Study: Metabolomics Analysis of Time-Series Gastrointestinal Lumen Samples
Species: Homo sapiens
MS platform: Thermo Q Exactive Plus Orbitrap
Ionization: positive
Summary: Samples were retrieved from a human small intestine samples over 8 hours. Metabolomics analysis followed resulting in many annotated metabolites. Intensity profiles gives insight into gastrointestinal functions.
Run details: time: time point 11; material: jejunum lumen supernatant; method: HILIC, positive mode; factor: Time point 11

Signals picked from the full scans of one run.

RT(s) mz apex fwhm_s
512 305.0852 9.8e5 3
512 367.1618 5.7e5 3
513 300.1299 8.8e5 3
513 269.1141 5.3e5 4
513 328.1612 5.1e5 3
513 214.1189 4.5e5 4
513 325.1137 1.9e6 6
513 491.2836 5.1e5 2
513 268.1274 5.0e5 4
513 130.0502 4.7e5 3
514 388.1823 2.2e6 6
514 85.0286 1.2e6 5
514 127.0393 1.0e6 4
514 145.0499 1.0e6 5
514 97.0287 8.5e5 4
514 274.0929 7.2e5 10
514 317.1828 5.8e5 3
514 590.3128 5.6e5 3
514 343.1244 5.2e5 3
514 163.0605 5.1e5 4
514 214.0300 4.5e5 4
514 575.2311 4.9e5 2
514 489.2666 4.6e5 3
515 545.2942 8.1e5 5
515 502.2833 9.4e5 4
515 862.4586 5.0e5 4
515 236.0594 4.7e5 3
516 367.6999 2.1e6 5
516 734.3923 1.6e6 5
516 485.2730 1.6e6 4
516 817.4243 1.4e6 5
517 315.1671 2.0e6 6
517 274.1404 1.2e6 7
517 391.2368 8.9e5 4
517 310.1405 5.9e5 3
517 214.0303 4.5e5 2
517 118.0654 2.1e6 4
517 760.8822 1.5e6 4
517 679.3792 1.5e6 8
517 471.2573 1.1e6 6
517 216.0951 6.4e5 51
517 214.1484 5.7e5 8
518 306.1668 2.7e6 4
518 421.2148 2.3e6 6
518 303.1672 4.9e5 4
518 287.2449 1.4e6 3
518 214.1448 5.0e5 9
518 582.3264 6.3e5 9
519 645.3586 1.4e6 3
519 606.2569 7.1e5 3
519 377.2040 5.3e5 3
519 364.1511 5.0e5 4
519 265.0860 4.4e5 3
520 632.3631 1.6e6 5
520 149.0271 8.9e5 3
520 205.1187 8.0e5 3
520 361.2093 6.2e5 3
520 700.2926 5.1e5 3
520 302.0880 4.8e5 3
520 188.0357 4.4e5 3
520 409.1833 4.3e5 4
520 113.1076 3.1e6 11
520 375.1886 2.0e6 3
520 316.6852 1.8e6 4
520 173.0925 1.1e6 6
520 330.1670 9.1e5 3
520 244.1183 7.9e5 5
520 307.6799 4.3e5 4
521 334.1618 6.0e5 4
521 459.2574 5.5e5 3
521 244.0605 5.0e5 7
521 487.2522 2.6e6 4
521 287.1181 1.3e6 4
521 231.0984 1.3e6 3
521 777.3469 1.2e6 3
521 116.0708 1.2e6 11
521 267.1094 1.1e6 3
521 244.1151 8.2e5 5
521 719.8612 7.8e5 4
521 545.2581 6.5e5 2
521 472.2415 5.8e5 7
521 264.1196 5.8e5 3
521 244.2023 5.8e5 6
521 361.1727 5.2e5 7
521 145.1452 5.1e5 3
522 102.1280 1.5e6 12
522 568.2531 1.0e6 5
522 248.1138 9.2e5 5
522 237.1603 7.3e5 4
522 486.2569 5.7e5 7
522 247.0584 4.8e5 2
522 501.2331 2.6e6 3
522 135.0815 2.4e6 1
522 154.1343 6.7e5 3
522 156.1499 6.2e5 4
523 118.0654 2.3e6 9
523 169.0587 2.3e6 4
523 232.1299 1.5e6 3
523 515.2143 1.2e6 2
523 125.0002 5.2e5 2
523 171.0769 4.5e5 5
523 184.0740 4.3e5 2
523 101.0712 3.1e6 4
523 64.5262 2.5e6 3
523 104.1072 2.5e6 3
523 148.0741 1.8e6 4
523 280.0929 1.7e6 4
523 64.5273 1.6e6 3
523 102.0552 9.0e5 3
523 293.1465 8.0e5 3
523 506.7702 5.8e5 4
523 129.0662 4.7e5 4
523 545.2943 2.2e6 3
523 151.1018 1.3e6 4
523 134.0752 7.4e5 4
523 145.1703 6.9e5 34
523 88.0697 5.0e5 3
524 85.0286 7.7e5 5
524 349.1726 7.5e5 3
524 89.0759 5.8e5 3
524 591.3515 5.6e5 3
524 567.2764 5.3e5 4
524 710.3843 4.4e5 4
524 274.1404 2.6e6 3
524 469.2413 4.5e5 2
525 401.2041 2.3e6 3
525 72.0810 1.5e6 11
525 778.4003 4.4e5 2
525 263.1068 1.3e6 11
525 381.1754 8.3e5 3
525 214.1481 6.5e5 14
525 262.1406 4.6e5 4
525 505.2630 4.3e5 2
526 88.0759 2.4e6 3
526 296.1248 1.7e6 3
526 824.7641 8.1e5 3
526 346.1619 6.8e5 6
526 602.3153 6.6e5 4
526 302.2448 5.4e5 3
526 356.1196 4.9e5 2
526 446.2256 1.1e6 4
526 683.3630 8.8e5 3
527 439.1834 1.5e6 4
527 245.1141 1.7e6 7
527 61.0311 1.5e6 11
527 245.1271 1.3e6 11
527 61.0321 9.0e5 12
527 63.0635 7.3e5 3
527 361.1727 5.3e5 4
527 252.0962 4.9e5 6
527 570.8108 4.3e5 2
528 60.0447 1.9e6 3
528 88.0395 1.2e6 3
528 489.1940 7.7e5 10
528 457.2194 6.3e5 3
528 70.0655 6.3e5 3
528 473.2363 6.2e5 3
528 212.0925 5.1e5 33
528 420.2099 2.3e6 3
528 448.1672 1.1e6 5
528 421.2564 9.5e5 4
528 613.3150 6.6e5 4
528 451.1860 4.6e5 4
528 295.1663 4.5e5 4
528 442.1920 4.5e5 3
528 306.1667 2.2e6 3
528 332.1460 9.1e5 5
528 347.1562 4.8e5 3
528 297.1091 4.6e5 3
529 744.3693 8.3e5 5
529 118.0654 2.4e6 5
529 334.1618 1.3e6 3
529 402.1768 5.0e5 3
529 470.3099 4.9e5 4
529 496.2051 4.4e5 4
530 322.1881 1.0e6 4
530 348.1776 9.7e5 3
530 431.2146 8.4e5 3
530 292.1512 6.4e5 3
530 288.2038 3.1e6 4
530 113.1076 3.0e6 4
530 389.2041 3.0e6 3
530 385.2568 2.5e6 12
530 305.1352 1.9e6 4
530 841.4229 1.7e6 6
530 290.1355 1.5e6 5
530 421.2143 8.0e5 6
530 359.2413 6.8e5 4
530 482.2261 5.8e5 3
530 537.2318 5.6e5 3
530 411.1861 5.4e5 3
530 632.3051 4.8e5 10
531 111.0920 2.3e6 7
531 237.0911 1.7e6 4
531 408.1988 9.3e5 6
531 712.3555 8.8e5 6
531 388.2200 8.6e5 3
531 326.1833 7.4e5 3
531 367.1722 5.5e5 7
531 248.1247 4.7e5 4
531 462.2207 1.7e6 4
531 356.1197 1.2e6 3
531 116.0345 6.7e5 4
532 475.1783 2.8e6 4
532 136.0800 1.7e6 3
532 87.0555 9.9e5 4
532 267.1712 8.7e5 4
532 134.0645 6.2e5 4
532 303.1672 2.2e6 3
532 275.1358 1.1e6 4
532 832.9271 6.2e5 3
532 88.0694 5.8e5 2
533 331.2349 1.5e6 4
533 456.2092 4.4e5 7
533 87.0635 1.8e6 3
533 872.4862 1.7e6 3
533 135.0816 1.7e6 4
533 102.0553 1.6e6 3
533 495.2089 1.2e6 3
533 152.0830 1.2e6 3
533 86.0572 1.1e6 3
533 150.0735 8.8e5 3
533 105.0741 8.1e5 4
533 692.3267 7.7e5 6
533 360.1877 6.7e5 3
533 107.0866 5.6e5 3
533 89.0760 4.9e5 3
533 497.2733 4.8e5 3
533 735.3326 4.7e5 2
533 565.3110 4.3e5 5
533 294.1822 3.1e6 3
533 493.1969 2.2e6 3
533 139.1234 1.9e6 10
533 398.2044 1.7e6 10
533 162.0765 1.3e6 9
533 644.2413 8.3e5 3
533 219.1113 5.3e5 3
533 347.1938 5.2e5 4
533 506.2986 5.0e5 4
533 572.3057 4.4e5 3
534 97.0287 1.2e6 6
534 434.7493 8.0e5 4
534 349.1617 7.9e5 10
534 333.1929 4.9e5 3
534 603.3478 1.0e6 3
534 366.1517 8.4e5 3
534 378.1782 5.0e5 3
535 771.4021 1.2e6 3
535 405.7464 1.2e6 3
535 515.7837 5.8e5 3
535 214.1447 4.5e5 10
535 361.1726 5.2e5 3
535 561.2151 5.2e5 2
536 417.1991 2.1e6 4
536 72.0810 1.6e6 6
536 102.1280 1.5e6 7
536 504.2310 6.3e5 5
536 418.1935 5.7e5 3
536 641.4001 5.6e5 3
537 302.1356 1.6e6 7
537 549.2532 8.0e5 3
537 487.2523 7.0e5 4
537 214.0333 6.2e5 10
538 77.0387 1.8e6 139
538 519.2046 1.2e6 4
538 357.2506 6.2e5 16
538 315.1673 4.6e5 7
538 555.2427 1.3e6 3
538 280.1399 6.2e5 17
538 292.1513 4.6e5 3
539 139.1233 1.8e6 26
539 216.0638 1.8e6 3
539 72.0810 1.6e6 8
539 127.0393 1.3e6 9
539 489.1186 1.3e6 3
539 483.2575 9.6e5 3
539 374.1564 6.0e5 4
539 111.0920 2.4e6 5
539 342.1405 1.5e6 4
539 264.1198 7.2e5 3
539 375.1888 5.9e5 6
539 448.2567 7.3e5 4
539 734.3353 4.9e5 2
540 187.0719 1.1e6 4
540 561.2153 9.4e5 3
540 90.0358 7.3e5 5
540 124.0397 6.9e5 3
540 574.3580 6.5e5 3
540 170.0453 6.5e5 3
540 109.0287 5.2e5 6
540 90.0376 4.3e5 5
540 595.3465 4.3e5 4
540 97.0287 2.9e6 5
540 145.0499 2.2e6 6
540 626.2098 1.0e6 3
540 354.2146 8.1e5 3
540 546.2157 5.5e5 4
541 566.2942 2.4e6 4
541 219.1346 1.8e6 4
541 291.1196 1.1e6 5
541 403.1835 8.3e5 5
541 317.2194 7.5e5 3
541 630.2930 6.5e5 3
541 248.1248 5.8e5 6
541 436.1940 5.6e5 8
541 342.6595 5.3e5 2
541 419.1789 5.1e5 3
541 555.2904 2.6e6 3
541 111.0920 2.3e6 2
541 118.0654 2.1e6 4
541 600.3734 1.5e6 3
541 320.1460 7.6e5 3
541 804.3985 5.0e5 3
541 577.2862 4.5e5 7
542 122.0967 8.1e5 73
542 497.2730 4.9e5 3
542 102.0916 4.9e5 2
542 477.2326 4.6e5 3
542 568.3111 4.4e5 9
542 340.1989 2.5e6 3
543 510.2208 1.2e6 3
543 180.0872 7.0e5 11
543 75.1000 1.1e6 71
543 324.1661 5.4e5 3
544 347.1569 9.9e5 3
544 369.1515 5.0e5 3
544 414.2723 4.3e5 8
544 650.8554 2.7e6 3
544 531.2424 2.1e6 3
544 602.8393 1.9e6 3
544 282.1191 1.7e6 15
544 118.0865 1.7e6 17
544 234.0980 1.7e6 11
544 127.0393 1.6e6 7
544 373.1728 1.4e6 7
544 371.2411 9.7e5 5
544 91.0392 6.8e5 3
544 451.2565 6.0e5 3
544 345.2255 5.9e5 3
544 109.0287 5.7e5 3
544 204.0874 4.4e5 4
544 496.2650 4.3e5 5
545 131.1295 3.0e6 3
545 237.0910 2.9e6 3
545 205.0825 2.3e6 3
545 455.2261 2.2e6 3
545 326.1832 1.4e6 4
545 228.1165 5.3e5 3
545 111.0920 2.1e6 9
545 118.0654 2.1e6 5
545 547.1996 8.7e5 3
545 406.2326 4.8e5 3
546 519.2046 2.0e6 3
546 707.2236 1.8e6 6
546 607.3216 1.4e6 3
546 253.1554 1.0e6 7
546 872.3649 7.0e5 2
546 568.2760 6.3e5 3
546 454.3036 5.8e5 6
546 120.0658 4.5e5 3
546 334.1618 1.8e6 3
546 159.0769 1.4e6 3
546 239.1398 9.2e5 8
546 573.2895 8.7e5 5
546 807.4389 7.1e5 5
546 650.3508 7.1e5 3
546 766.8987 5.5e5 4
547 533.7709 2.2e6 4
547 291.1565 5.4e5 4
547 442.2783 4.9e5 3
547 586.3576 2.8e6 3
547 581.3057 2.6e6 4
547 293.6824 1.8e6 3
547 824.9117 1.5e6 5
547 361.1727 9.3e5 7
547 261.1201 5.7e5 3
547 412.2511 5.1e5 4
548 319.1620 1.1e6 3
548 133.0611 1.0e6 3
548 356.1938 9.0e5 4
548 599.8028 6.0e5 3
548 249.1088 1.7e6 3
548 322.1617 7.3e5 3
548 489.2315 4.5e5 3
549 223.0753 2.5e6 4
549 497.1981 1.5e6 2
549 421.1940 7.4e5 3
549 784.3873 6.4e5 4
549 443.2261 8.6e5 3
549 370.2094 6.0e5 3
549 325.1250 4.4e5 3
550 343.2350 1.3e6 4
550 674.3508 9.9e5 3
550 288.2289 5.0e5 4
550 278.1354 1.1e6 3
550 323.1457 9.3e5 7
550 428.2138 9.3e5 3
550 230.1143 8.1e5 3
550 751.8199 5.8e5 3
550 392.1674 5.2e5 8
